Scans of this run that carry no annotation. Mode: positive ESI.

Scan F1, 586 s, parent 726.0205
++, 10-30%: m/z 99.0796 175.1357 186.1220 389.2446 447.2940 505.3348 599.5090
++++, >70%: m/z 337.1043

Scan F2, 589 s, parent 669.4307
+, <10%: m/z 311.2955 541.3882 575.5040 622.0210 646.4269 646.9289 647.4100
++, 10-30%: m/z 667.4089
++++, >70%: m/z 669.4314

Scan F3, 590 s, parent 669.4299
+, <10%: m/z 573.4838 575.5076 622.0224 646.9331 647.4359
++, 10-30%: m/z 646.4314 667.4078
++++, >70%: m/z 669.4296

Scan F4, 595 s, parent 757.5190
+, <10%: m/z 184.0718 277.1819 389.2509 447.3016 505.3282 563.3724 575.5040 576.5041 613.4774 621.4258 755.4554
++++, >70%: m/z 757.5195

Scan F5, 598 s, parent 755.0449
++, 10-30%: m/z 157.1233 186.1259 389.2447
+++, 30-70%: m/z 447.2920 505.3359 575.4984 630.4442
++++, >70%: m/z 184.0741 629.4437

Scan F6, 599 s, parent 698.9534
+, <10%: m/z 95.0852 298.2744 337.2789 384.3333 533.3407 575.5036 577.5242 597.4809 599.5035 601.5221 603.5364 675.9509 695.4727
++, 10-30%: m/z 675.4484
++++, >70%: m/z 698.9548

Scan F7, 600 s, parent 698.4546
+, <10%: m/z 109.1002 203.0514 265.2542 298.2794 311.2869 337.2754 384.3236 575.5035 597.4976 598.4928 599.5026 600.5025 601.5195 603.5344 675.4507 675.9507 695.4703
++++, >70%: m/z 698.4521

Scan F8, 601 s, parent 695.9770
+++, 30-70%: m/z 298.2727 337.2763 599.5191 600.5099 601.5175 675.9649
++++, >70%: m/z 597.4883 675.4510

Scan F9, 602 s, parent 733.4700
+, <10%: m/z 111.0387 117.0913 147.1200 203.0517 203.1776 250.1897 351.2209 589.3405 607.4636
++, 10-30%: m/z 137.0582 231.1711 249.1833 278.1845 313.2748 591.4484
+++, 30-70%: m/z 590.4506
++++, >70%: m/z 277.1797 589.4481

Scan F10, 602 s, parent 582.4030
+, <10%: m/z 558.0184 579.3534 580.3544
++++, >70%: m/z 582.4022

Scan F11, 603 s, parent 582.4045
+, <10%: m/z 558.0179
++, 10-30%: m/z 579.3517 580.3503
++++, >70%: m/z 582.4055

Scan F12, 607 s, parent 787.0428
+, <10%: m/z 117.0912 184.0739 389.2511 447.2947 505.3349 600.5057 664.6368 679.4655 737.5005 785.5230
++++, >70%: m/z 787.0427

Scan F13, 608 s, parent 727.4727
+, <10%: m/z 190.9016 627.4625 704.4707 704.9752 705.4717 725.4407
++++, >70%: m/z 727.4714

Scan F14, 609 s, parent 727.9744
+, <10%: m/z 277.1811 589.4551 627.4689 704.4761 704.9694 705.4818
++++, >70%: m/z 727.9743

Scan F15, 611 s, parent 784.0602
++, 10-30%: m/z 157.1200 389.2488
+++, 30-70%: m/z 175.1352 447.2969 505.3373 563.3632 781.5461
++++, >70%: m/z 184.0748

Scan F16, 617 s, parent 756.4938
+, <10%: m/z 184.0749 261.1939 313.2770 314.2802 335.2627 336.2621 575.5056 629.4479 649.4058 733.5015 733.9868
++++, >70%: m/z 756.4932

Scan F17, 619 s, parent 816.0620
+, <10%: m/z 117.0913 157.1060 186.1246 190.9056 337.1044 447.2988 505.3285 563.3755 621.4151 687.6189 814.5504
++++, >70%: m/z 816.0646

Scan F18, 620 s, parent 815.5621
+, <10%: m/z 117.0911 175.1321 184.0720 233.1754 313.2018 331.2112 337.1057 389.2494 447.2849 505.3333 506.3482 563.3743 621.4194 679.4565 692.6563 737.5037 813.5151
++++, >70%: m/z 815.5611

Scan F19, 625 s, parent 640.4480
+, <10%: m/z 203.0526 495.4030
++++, >70%: m/z 640.4454

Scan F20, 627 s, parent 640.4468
+, <10%: m/z 203.0505
++++, >70%: m/z 640.4459

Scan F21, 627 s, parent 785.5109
+, <10%: m/z 184.0706 277.2175 417.2421 475.2866 762.5224 763.0146 783.5746
++++, >70%: m/z 785.5147

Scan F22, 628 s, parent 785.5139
+, <10%: m/z 87.0454 179.1447 184.0725 533.3358 599.5065 649.4058 762.5233 763.0137 763.5217
++++, >70%: m/z 785.5132

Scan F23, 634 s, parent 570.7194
+, <10%: m/z 203.0486 567.3423
++++, >70%: m/z 570.7219

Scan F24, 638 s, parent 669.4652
+, <10%: m/z 575.5069 666.7752
++, 10-30%: m/z 667.4030
++++, >70%: m/z 669.4677

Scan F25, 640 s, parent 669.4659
+, <10%: m/z 575.5103
++, 10-30%: m/z 667.4045
++++, >70%: m/z 669.4671

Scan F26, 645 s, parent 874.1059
+, <10%: m/z 233.1764 447.2849 505.3322 563.3726 621.4244 679.4611 737.5056 738.4958 871.5799 872.5902
++++, >70%: m/z 874.1050

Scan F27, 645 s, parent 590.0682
+, <10%: m/z 587.5508 588.5577
++++, >70%: m/z 590.0672

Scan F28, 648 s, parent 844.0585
+, <10%: m/z 87.0442 184.0728 417.2439 475.2886 533.3329 591.3705 592.3734 707.4551 708.4672 765.5000 820.5583 821.5605 822.0603 841.0853 841.5712
++++, >70%: m/z 844.0603

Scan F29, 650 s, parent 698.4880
+, <10%: m/z 190.9041 203.0495 575.4839 599.5110 601.5146
++++, >70%: m/z 698.4871

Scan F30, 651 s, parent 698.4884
+, <10%: m/z 203.0493 337.1054 597.4891 599.5095 695.3708
++++, >70%: m/z 698.4860

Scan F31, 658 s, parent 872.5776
+, <10%: m/z 87.0453 99.0825 115.0729 157.1239 200.1209 258.1583 417.2468 475.2876 533.3348 591.3659 650.4153 707.4590 765.5071 766.4954 823.5452 850.0932 870.1161
++++, >70%: m/z 872.5771

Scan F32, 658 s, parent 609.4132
+, <10%: m/z 157.1031 174.0737 280.2672 299.3111 302.2068 310.3138 389.2513 607.5249
++++, >70%: m/z 609.4130

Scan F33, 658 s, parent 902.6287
+, <10%: m/z 115.0765 186.1272 331.2271 389.2540 447.2924 505.3342 563.3794 621.4256 679.4658 737.5046 795.5472 853.5933
++++, >70%: m/z 902.6223

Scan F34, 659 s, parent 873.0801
+, <10%: m/z 157.1280 184.0752 200.1225 203.1297 475.2958 533.3259 591.3719 649.3771 649.4189 707.4611 708.4753 765.4961 823.5368 849.5770 850.0773 870.1088 870.5985
++++, >70%: m/z 873.0794

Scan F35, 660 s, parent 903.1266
+, <10%: m/z 117.0901 186.1226 331.2099 389.2527 447.2969 505.3360 561.3583 563.3762 564.3781 621.4236 679.4584 680.4722 737.5024 795.5455 853.5812 901.6251
++++, >70%: m/z 903.1264

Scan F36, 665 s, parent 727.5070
+, <10%: m/z 726.4092
++++, >70%: m/z 727.5060

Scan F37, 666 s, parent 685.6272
+, <10%: m/z 105.0707 355.3006 402.3531 404.3710 513.2623 569.3210 647.3694 669.6256 683.4405 683.4811
++, 10-30%: m/z 385.3312 401.3506 403.3677 667.6194 668.6119
+++, 30-70%: m/z 384.3288 387.3457
++++, >70%: m/z 386.3423

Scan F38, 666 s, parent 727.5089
+, <10%: m/z 101.0730 386.3420 401.3518 403.3617 667.6089 685.4427 724.6212
++++, >70%: m/z 727.5063

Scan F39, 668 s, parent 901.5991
+, <10%: m/z 157.1227 200.1230 229.1422 359.2089 417.2528 475.2880 533.3245 591.3768 592.3746 649.4124 707.4587 765.5026 766.5004 823.5327 878.5948 881.5947 899.6198
++++, >70%: m/z 901.5989

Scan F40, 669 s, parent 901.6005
+, <10%: m/z 87.0457 157.1275 200.1226 341.1966 417.2455 475.2853 533.3304 591.3751 649.4230 707.4616 765.4956 766.4899 823.5493 824.5427 881.5746 899.1271 899.6275
++++, >70%: m/z 901.5984

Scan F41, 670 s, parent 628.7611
+, <10%: m/z 389.2533 447.2968 621.4213 625.4044
++++, >70%: m/z 628.7591

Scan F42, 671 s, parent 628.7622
+, <10%: m/z 117.0896 389.2520 409.2732 447.2897 467.3068 505.3306 621.4274 625.3093
++++, >70%: m/z 628.7614

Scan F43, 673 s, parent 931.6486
+, <10%: m/z 115.0755 117.0894 175.1322 186.1190 206.1371 389.2509 447.2852 505.3317 563.3787 564.3884 621.4153 679.4706 737.4968 795.5428
++++, >70%: m/z 931.6471

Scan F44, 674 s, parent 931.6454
+, <10%: m/z 117.0907 157.1203 186.1200 206.1396 215.1432 244.1611 447.2914 505.3324 563.3758 621.4207 622.4314 679.4536 737.4832 738.5034 911.6136 912.6187
++++, >70%: m/z 931.6445

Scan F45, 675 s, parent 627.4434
++, 10-30%: m/z 157.1030 331.2108 351.2236 380.2361 389.2508 409.2664 438.2898 447.2910 467.3127 505.3430 542.0169 563.3741 621.4155 623.8032 625.0396
+++, 30-70%: m/z 624.3882 625.3023
++++, >70%: m/z 624.0391

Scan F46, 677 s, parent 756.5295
+++, 30-70%: m/z 755.4572
++++, >70%: m/z 756.5298 757.0225

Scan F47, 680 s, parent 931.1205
+, <10%: m/z 117.0928 200.1196 233.1788 417.2439 475.2845 533.3279 563.3751 591.3839 621.4200 649.4152 707.4571 708.4605 765.5016 823.5314 824.5419 928.1349 928.6407
++++, >70%: m/z 931.1211

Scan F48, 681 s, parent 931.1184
+, <10%: m/z 157.1210 200.1234 417.2406 475.2897 533.3335 534.3449 591.3781 649.4142 707.4370 765.5038 823.5414 928.1422
++++, >70%: m/z 931.1219

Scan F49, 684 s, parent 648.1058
+, <10%: m/z 337.1009 447.2971
++++, >70%: m/z 648.1053

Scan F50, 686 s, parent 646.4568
+++, 30-70%: m/z 117.0892 337.1020 389.2565 438.7832 505.3425 525.3544 525.8571
++++, >70%: m/z 157.1042 203.0511 409.2694 447.2936 467.3097 563.3792 621.4310 643.4356

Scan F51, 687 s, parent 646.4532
+++, 30-70%: m/z 117.0919 380.2484 447.2964 467.3049 505.3339 525.3536 563.3748 621.4266 632.1011 632.4230 643.7594
++++, >70%: m/z 389.2486 438.2889

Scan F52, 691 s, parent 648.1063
+, <10%: m/z 117.0875 322.2041 337.1086 351.2300 380.2479 389.2560 409.2634 438.2875 447.2981 448.2992 467.3119 467.8086 496.8333 505.3342 591.3627 621.4213 632.4254
++++, >70%: m/z 648.1069

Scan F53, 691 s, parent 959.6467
+, <10%: m/z 99.0780 157.1247 563.3718 591.3789 621.4078 679.4619 707.4473 737.5173 765.4935 795.5527 824.5380 957.1640 957.6638
++++, >70%: m/z 959.6418

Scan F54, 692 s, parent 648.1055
+, <10%: m/z 157.1182 175.1370 313.1990 337.1020 380.2456 389.2522 409.2683 438.2925 439.2913 447.2887 467.3073 525.8660 563.3900 591.3723 612.4152 621.4130 632.4225
++++, >70%: m/z 648.1065

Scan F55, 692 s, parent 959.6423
+, <10%: m/z 87.0442 99.0812 157.1014 186.1254 200.1201 258.1606 505.3378 591.3717 649.4213 679.4573 707.4564 737.5067 872.5712 937.1504 957.6594
++++, >70%: m/z 959.6401

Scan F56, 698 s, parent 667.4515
+, <10%: m/z 409.2635 467.3037 583.8820
++++, >70%: m/z 667.4553

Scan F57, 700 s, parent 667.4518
+, <10%: m/z 283.2704 351.2248 380.7520 438.2896 447.2924 496.3335 621.4240 651.7665
++++, >70%: m/z 667.4539

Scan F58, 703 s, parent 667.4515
+, <10%: m/z 380.2468 394.2463 409.2689 423.2671 438.2891 447.2983 452.2887 467.3112 496.8270 505.3385 539.3535 563.3832 621.4164 646.4403 651.4532 651.7789 665.5381
++++, >70%: m/z 667.4530

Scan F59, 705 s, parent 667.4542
+, <10%: m/z 186.1232 351.2252 389.2509 408.2637 409.2674 417.2407 438.2900 447.2910 467.3094 475.2964 496.8366 505.3328 563.3762 621.4175 651.7587 652.1100 662.9104
++++, >70%: m/z 667.4532

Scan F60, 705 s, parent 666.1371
++, 10-30%: m/z 331.2129 371.2356 380.2446 438.8035 525.3455 525.8476 621.4222 663.1121 663.4551 663.5109
+++, 30-70%: m/z 117.0895 409.2659 447.2972 467.3179 496.3461 651.4409 651.7698
++++, >70%: m/z 438.2879

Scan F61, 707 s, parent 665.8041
++, 10-30%: m/z 244.1698 496.3239 612.4369 621.4232 662.7903
+++, 30-70%: m/z 175.1370 389.2502 409.2679 438.2821 438.7888 467.2985 475.2873 563.3721 662.4607 663.4617
++++, >70%: m/z 447.2980

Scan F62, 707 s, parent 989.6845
+, <10%: m/z 707.4597
++++, >70%: m/z 989.6807

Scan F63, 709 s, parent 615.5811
+, <10%: m/z 611.9010
++++, >70%: m/z 615.5818

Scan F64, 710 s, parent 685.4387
++++, >70%: m/z 685.4375

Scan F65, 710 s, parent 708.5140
+, <10%: m/z 439.2080 553.3378 609.4006 665.4654
++, 10-30%: m/z 496.2697 608.3969
+++, 30-70%: m/z 495.2673 552.3345 664.4611
++++, >70%: m/z 551.3289 607.3935 663.4558

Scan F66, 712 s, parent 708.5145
+, <10%: m/z 203.0528 440.2087 609.4009 665.4626
++, 10-30%: m/z 439.2041 553.3378
+++, 30-70%: m/z 496.2721 552.3339 608.3953 664.4578
++++, >70%: m/z 495.2673 551.3309 607.3917 663.4547

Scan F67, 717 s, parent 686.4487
+, <10%: m/z 117.0912 132.9874 337.1051 452.2837 505.3359 559.5143 670.7866 671.1198 671.4548
++++, >70%: m/z 686.4501

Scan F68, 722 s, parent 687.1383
+, <10%: m/z 244.1680 351.2219 389.2479 409.2527 409.7651 438.2838 447.2933 452.7837 496.3297 554.3900 559.5142 563.3743 670.7799 671.1180 671.4528 679.4720
++, 10-30%: m/z 685.4373
++++, >70%: m/z 687.1364

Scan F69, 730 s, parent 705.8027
+, <10%: m/z 551.3386 607.3895 686.8063 687.4765 690.1326 690.4647
++, 10-30%: m/z 687.1323
++++, >70%: m/z 705.8028

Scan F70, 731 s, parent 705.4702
+, <10%: m/z 475.2867 591.3817 687.4713 690.1264 690.4570 691.1404
++++, >70%: m/z 705.4642

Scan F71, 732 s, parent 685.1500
++++, >70%: m/z 389.2663 679.4512 680.4697

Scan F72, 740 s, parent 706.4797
+, <10%: m/z 380.2480 467.3105 505.3299 525.3516 690.1273 690.4663 704.5049
++++, >70%: m/z 706.4820

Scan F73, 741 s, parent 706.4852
+, <10%: m/z 423.2664 467.3091 525.3510 563.3831 621.4394 690.1349 690.8057 704.5075
++++, >70%: m/z 706.4839

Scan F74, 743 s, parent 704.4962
+++, 30-70%: m/z 505.3292
++++, >70%: m/z 380.2463 447.2933 496.3321 701.8134

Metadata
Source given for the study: food metagenome
Acquired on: maXis
Study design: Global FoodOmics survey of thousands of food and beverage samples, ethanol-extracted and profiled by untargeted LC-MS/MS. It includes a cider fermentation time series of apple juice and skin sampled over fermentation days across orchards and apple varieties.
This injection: material: food; method: C18 reverse phase, positive ESI, maXis Impact HD
Data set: GFOP - Food - Plate1-26;28
Keywords: Food, Global FoodOmics, GFOP, Beverage
